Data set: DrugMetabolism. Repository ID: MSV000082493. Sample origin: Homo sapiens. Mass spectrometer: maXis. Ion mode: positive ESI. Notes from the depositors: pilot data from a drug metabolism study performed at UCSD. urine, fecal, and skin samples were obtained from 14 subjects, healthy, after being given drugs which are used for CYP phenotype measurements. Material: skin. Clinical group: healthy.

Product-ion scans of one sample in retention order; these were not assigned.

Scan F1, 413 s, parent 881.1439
M/Z: 83.0819,87.0390,99.0754,101.0911,108.0822,115.0754,117.0878,137.1034,157.1188,159.1327,173.1186,175.1303,204.1446,215.1579,217.1056,233.1735,235.1603,262.1970,273.2124,291.2159,291.7143,348.2467,349.2569,349.7573,367.2701,407.3079,425.3138,483.3487
I(rel): 14,20,24,44,33,26,60,42,32,18,17,100,13,12,25,74,12,79,14,25,13,12,35,16,17,19,25,18

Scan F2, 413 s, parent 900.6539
M/Z: 137.0964,157.0999,157.1221,159.1379,175.1292,186.1236,197.1291,224.1758,244.1649,331.2202,418.2899,428.2522,436.0240,447.2910,503.3123,505.3552,561.3707,563.3834,621.4164,679.4681,737.5034,789.4315,795.5527,853.5867,856.9728,897.6595,898.1409,900.6515
I(rel): 13,21,22,15,15,64,14,17,35,19,20,13,15,27,16,21,15,29,24,24,39,13,23,22,15,18,14,100

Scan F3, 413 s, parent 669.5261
M/Z: 88.0390,117.0876,118.0746,186.1174,189.0976,233.1539,236.2318,240.1487,251.0464,269.2540,307.2958,321.2510,353.0804,368.9710,369.3393,375.1182,387.2544,395.3686,425.2359,440.9581,458.2477,550.9514,554.4271,579.3537,620.0171,643.5620,667.6202,669.5291
I(rel): 4,6,4,6,5,10,4,4,6,5,4,4,4,5,5,4,6,4,4,6,4,4,4,4,6,6,6,100

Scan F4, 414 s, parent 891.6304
M/Z: 99.0762,115.0718,117.0881,157.1196,159.1382,175.1296,186.1233,215.1460,233.1737,243.1618,244.1640,264.1806,273.1854,302.2075,331.2205,389.2489,418.2881,447.2995,505.3340,563.3764,621.4202,679.4641,737.4966,795.5404,887.6000,888.0923,888.6019,889.1064
I(rel): 37,33,86,34,44,57,60,74,69,40,100,36,83,62,66,46,33,35,48,50,53,47,66,46,63,88,66,45

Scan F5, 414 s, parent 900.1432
M/Z: 117.0875,157.1190,186.1205,215.1453,233.1757,244.1659,273.1931,284.1037,291.2158,359.2471,387.2306,398.2672,447.2920,465.8607,470.2530,503.3126,563.3752,564.3737,621.4303,679.4596,680.4542,795.5345,853.5920,893.6072,895.6420,897.6633,898.6423,900.1481
I(rel): 67,39,41,27,79,32,31,29,48,25,30,25,28,27,25,31,69,31,50,43,26,35,42,29,33,49,47,100

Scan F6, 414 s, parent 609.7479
M/Z: 99.0773,186.1237,204.0790,244.1626,247.8262,251.0640,252.1368,291.1532,305.8680,328.6841,342.2275,379.2203,389.2572,407.3052,423.2047,443.7590,467.3099,496.8255,529.4085,530.4079,551.3329,569.1526,583.8877,591.5699,598.3328,605.2948,607.5732,609.7505
I(rel): 5,5,6,6,6,7,6,10,5,5,6,5,5,6,6,5,8,5,19,8,7,6,5,5,5,5,6,100

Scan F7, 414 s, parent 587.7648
M/Z: 99.0781,101.0905,108.0823,115.0706,117.0869,137.1030,157.1194,166.1278,175.1308,195.1467,204.1530,217.1050,231.1561,233.1738,262.2031,310.2374,311.2401,314.0703,349.2571,367.2743,438.1866,465.3336,507.4279,541.4337,557.9927,585.2839,585.4496,586.0469
I(rel): 11,21,66,18,100,53,22,13,49,20,28,7,11,42,8,9,7,7,7,7,8,8,10,8,10,7,11,44

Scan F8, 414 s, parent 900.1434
M/Z: 99.0753,101.0915,117.0838,157.1026,175.1357,206.1372,233.1754,244.1645,271.2087,282.1811,291.2179,337.1052,353.2289,369.2691,371.2460,389.2555,447.2969,505.3359,506.3146,564.3837,621.4125,622.4399,679.4586,737.4984,776.1705,893.6974,896.5919,900.1424
I(rel): 34,24,23,31,23,26,32,17,27,17,45,19,20,21,22,51,50,37,21,21,34,25,31,23,21,18,17,100

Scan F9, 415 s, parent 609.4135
M/Z: 99.0748,115.0643,117.0867,155.0799,175.1329,194.1050,203.0921,213.1178,232.1113,261.1320,265.1034,271.8496,306.2083,310.3170,313.2803,349.2589,387.2180,389.2552,406.7605,423.1910,438.2933,507.3424,511.3923,529.4074,530.4277,606.4816,607.4943,609.4143
I(rel): 9,7,11,20,11,8,14,9,10,19,7,8,12,7,10,12,7,11,8,8,7,7,8,13,8,8,9,100

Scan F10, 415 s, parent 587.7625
M/Z: 81.0656,87.0398,99.0788,100.0784,101.0938,108.0821,115.0704,117.0893,137.1045,157.1159,175.1310,175.1819,176.1353,195.1510,204.1511,213.1577,215.1596,233.1738,234.1763,291.2190,349.2577,368.2667,425.3138,552.8447,558.0190,578.5186,584.4727,586.0533
I(rel): 10,30,20,12,15,78,36,67,83,35,100,10,13,9,25,13,14,42,10,25,14,11,12,9,28,10,10,36

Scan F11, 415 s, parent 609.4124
M/Z: 167.1060,175.1324,186.1245,203.0906,213.1221,228.8109,231.0975,232.1155,233.1143,233.1758,233.7931,244.1643,247.8228,286.8655,295.1170,302.2133,311.3620,319.1716,351.2289,380.2553,481.2330,505.3318,529.4022,539.2784,564.3790,605.4478,607.2933,609.4125
I(rel): 4,8,5,5,4,4,3,5,7,11,4,7,5,4,4,4,4,4,6,4,3,5,4,4,4,4,4,100

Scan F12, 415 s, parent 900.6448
M/Z: 117.0882,157.1206,186.1176,204.1634,244.1737,329.1726,360.7564,389.2538,447.2973,451.1153,505.3374,561.3515,562.3569,563.3710,564.3810,621.4135,622.4277,679.4647,680.4579,737.4888,737.5375,738.5223,795.5372,853.5822,854.5907,898.1477,898.6449,900.6423
I(rel): 30,12,21,16,18,12,13,19,35,14,25,12,13,24,14,33,13,32,18,12,17,16,21,20,14,13,12,100

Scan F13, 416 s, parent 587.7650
M/Z: 87.0373,99.0736,108.0821,115.0708,117.0868,137.1045,146.1095,157.1161,166.1241,175.1329,176.1288,204.1635,231.1599,233.1727,234.1768,262.1978,268.1120,291.2136,293.2018,349.2601,367.2704,411.3594,425.3171,558.0129,563.0038,563.3759,585.2781,586.0468
I(rel): 31,17,100,38,65,38,15,18,32,78,14,10,16,49,12,23,11,15,12,9,13,14,13,19,9,9,9,37

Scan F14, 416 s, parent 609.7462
M/Z: 87.0368,99.0764,155.0787,157.1014,175.0599,186.1111,186.1474,213.7829,232.1137,233.1116,233.1728,267.1842,283.2691,290.1584,291.1746,308.2906,310.3129,351.2225,365.1297,371.2423,389.2435,409.2641,417.7288,447.2804,529.4005,607.5793,608.1072,609.7447
I(rel): 12,11,8,10,6,7,7,6,21,11,11,6,8,8,13,7,6,6,6,6,6,8,7,9,13,6,6,100

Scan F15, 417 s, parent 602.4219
M/Z: 81.0268,115.0697,117.0845,135.1118,157.1040,174.0681,175.1317,186.1140,193.7715,215.1464,227.1963,244.1646,247.8311,261.1369,273.1836,291.8437,302.2089,325.2174,342.2205,365.1301,371.2479,380.2453,387.1803,447.2934,487.8359,496.8273,525.3613,564.3740
I(rel): 53,31,34,27,26,32,28,43,32,44,100,60,27,40,42,28,97,27,31,50,28,53,29,55,33,44,47,28

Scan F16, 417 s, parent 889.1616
M/Z: 99.0758,101.0905,115.0706,117.0863,157.1023,175.1296,186.1257,206.1401,215.1443,244.1657,273.1845,302.2121,331.2292,360.2502,389.2573,447.3020,448.2955,503.3176,505.3324,563.3742,621.4250,679.4602,680.4603,737.5094,795.5506,796.5446,853.5795,854.5838
I(rel): 59,23,22,70,27,66,33,35,93,81,74,32,77,29,75,55,23,23,76,51,73,100,28,50,64,25,54,26

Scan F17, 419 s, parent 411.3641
M/Z: 101.0587,109.0976,121.0947,137.0528,155.1255,157.0923,161.0932,175.1016,177.1654,188.1430,193.2015,205.1835,213.0516,213.1304,247.1224,250.1229,275.2730,282.0181,310.3239,325.6985,366.9415,369.9247,384.7312,387.0020,388.7937,393.3586,409.0358,411.3627
I(rel): 3,4,6,3,4,5,4,3,4,4,4,4,4,3,4,3,4,4,3,3,4,3,5,3,4,5,3,100

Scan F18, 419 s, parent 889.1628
M/Z: 87.0378,99.0758,101.0915,117.0875,157.1007,157.1195,159.1368,175.1312,186.1218,215.1439,233.1743,235.1550,244.1639,273.1877,291.2182,302.2054,313.1976,331.2228,389.2622,447.2933,505.3347,563.3754,621.4196,679.4640,737.4993,738.5103,795.5463,853.5821
I(rel): 30,36,26,93,28,49,30,53,56,100,47,30,50,55,25,61,28,37,49,66,64,30,70,56,56,28,49,33

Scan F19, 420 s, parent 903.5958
M/Z: 87.0385,117.0885,157.1179,175.1310,215.1432,230.1562,251.1899,331.2299,360.2471,371.2346,389.2639,447.2918,447.3477,505.3301,563.4113,621.4373,679.4460,737.5087,738.5361,765.3621,795.5463,820.5523,865.8953,900.1367,900.6437,901.1440,901.2128,901.6544
I(rel): 29,44,41,43,20,17,22,23,28,14,18,14,14,27,19,27,22,39,16,17,22,16,16,63,100,60,14,100

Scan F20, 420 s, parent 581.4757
M/Z: 147.0774,164.1129,175.1341,251.0488,263.2346,268.1673,284.0907,285.0731,298.3112,337.1047,341.3097,351.2489,355.1525,363.0609,368.2076,413.3763,471.8722,485.7554,511.2986,560.4947,561.2996,561.4905,578.6733,579.4461,579.4805,579.5564,579.6539,581.4731
I(rel): 7,8,7,7,14,8,6,7,8,7,8,6,7,8,7,6,6,9,7,9,7,7,14,7,9,9,15,100

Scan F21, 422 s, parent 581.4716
M/Z: 113.0570,115.9605,163.1468,177.0851,207.0071,222.0790,265.1776,267.1577,271.9953,272.1072,297.1789,307.2197,340.3064,342.2581,365.1332,373.1850,395.3799,409.8974,411.3661,448.1132,495.2692,555.9991,558.0106,578.4843,578.6581,579.4100,579.6581,581.4769
I(rel): 8,7,5,5,5,6,5,10,5,5,6,7,5,7,6,6,8,6,21,7,8,6,8,8,9,11,5,100

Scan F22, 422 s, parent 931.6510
M/Z: 76.0698,115.0723,117.0876,157.1165,229.0076,234.1766,267.1563,313.0666,345.2293,433.0891,447.3174,506.3446,525.8648,592.4167,592.9548,622.4405,646.8079,677.4611,678.4716,737.4880,751.0704,774.9240,795.5440,864.3613,928.2344,928.6591,929.1470,929.6547
I(rel): 20,19,40,19,19,23,19,27,28,20,37,20,24,33,19,24,23,20,21,19,23,23,23,24,24,31,58,100

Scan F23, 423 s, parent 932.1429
M/Z: 81.0265,101.0951,115.0707,175.1328,176.1331,203.0925,275.0162,307.1070,355.0680,360.2475,367.2141,377.3194,387.2246,444.1312,564.3949,693.4206,737.5093,853.5833,920.6535,921.6695,928.1549,928.6409,929.1616,929.6809,930.1815,930.5492,930.6302,932.1429
I(rel): 3,3,3,3,3,4,4,3,3,4,3,4,4,4,6,4,6,3,3,4,4,8,12,7,5,4,21,100

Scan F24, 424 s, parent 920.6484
M/Z: 81.0279,101.0935,115.0747,117.0854,157.1029,175.1327,186.1221,215.1469,215.1610,235.1632,272.1743,273.1877,302.2064,331.2233,360.2455,389.2735,447.3101,621.4234,679.4561,735.4736,737.4957,853.5799,916.6134,917.1161,917.6066,917.6810,918.6865,918.9826
I(rel): 27,21,23,35,18,38,57,20,19,22,24,28,34,33,18,38,19,29,19,18,39,20,52,100,37,49,18,19

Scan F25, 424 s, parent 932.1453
M/Z: 186.1210,193.1181,218.1821,229.1435,235.1614,242.1926,269.2466,272.1797,507.2477,545.4106,563.3862,565.7305,576.8630,599.3384,616.9610,621.4114,697.0781,708.2838,737.4993,795.5549,927.6915,929.1768,929.6685,929.7390,929.8024,930.1553,930.6329,932.1464
I(rel): 7,3,3,3,4,4,5,3,3,4,3,3,3,3,3,4,3,3,3,8,3,5,11,4,3,5,36,100

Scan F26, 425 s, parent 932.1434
M/Z: 157.1241,175.1328,177.1163,215.1287,215.1506,231.1607,233.1733,273.1827,371.6581,447.2882,563.3739,621.4172,679.4811,735.4862,853.5856,886.9158,906.2781,920.6218,921.1970,928.1744,928.6162,929.1654,929.6577,930.1131,930.1720,930.2637,930.6423,932.1444
I(rel): 2,3,2,2,2,2,9,4,2,3,2,3,2,2,3,2,2,3,2,3,3,9,6,2,8,2,23,100

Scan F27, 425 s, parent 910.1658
M/Z: 87.0394,87.0785,99.0682,101.0918,108.0826,117.0878,118.0915,137.0995,157.1226,159.1386,175.1314,195.1475,233.1732,234.1781,235.1651,262.1945,291.2260,320.2416,349.2589,353.2788,378.7825,425.3257,436.8426,581.4286,657.4891,715.5268,773.5535,908.5957
I(rel): 17,12,10,20,10,58,13,15,34,11,100,16,44,9,13,29,16,13,19,10,17,9,9,10,10,11,10,9

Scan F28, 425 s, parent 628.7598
M/Z: 117.0833,141.8738,171.0132,203.0906,206.0386,230.0038,232.1131,244.1679,247.8281,250.1340,262.1067,264.1968,267.1844,273.1854,292.1628,295.1488,310.2426,311.1456,319.1700,328.1916,330.6872,378.2074,466.3151,539.0084,563.3623,625.4938,626.9820,628.7640
I(rel): 9,12,9,9,14,9,16,9,13,8,9,10,9,8,12,9,8,13,15,9,9,10,9,9,9,10,11,100

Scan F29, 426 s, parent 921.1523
M/Z: 99.0750,101.0917,115.0720,117.0877,175.1315,215.1462,233.1746,244.1648,273.1839,302.2100,331.2299,331.7274,340.2267,360.2518,360.7587,389.2523,447.3127,505.3317,563.3785,621.4218,622.4307,679.4561,737.4995,795.5454,917.1208,917.6180,917.6931,918.1268
I(rel): 35,37,41,71,81,51,38,72,73,89,46,31,28,35,36,35,39,55,44,46,31,62,41,29,100,67,50,29

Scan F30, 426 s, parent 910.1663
M/Z: 83.0814,87.0382,99.0751,101.0923,108.0813,115.0714,117.0868,137.1047,157.1198,158.9681,159.1502,166.1261,173.1173,175.1310,176.1400,204.1516,219.9722,233.1746,262.1952,273.2057,291.2161,320.2362,327.0270,349.2592,349.7645,367.2769,378.2939,656.3506
I(rel): 15,20,12,44,34,34,31,35,30,9,12,31,12,69,12,27,10,100,25,10,52,27,11,20,14,24,12,13
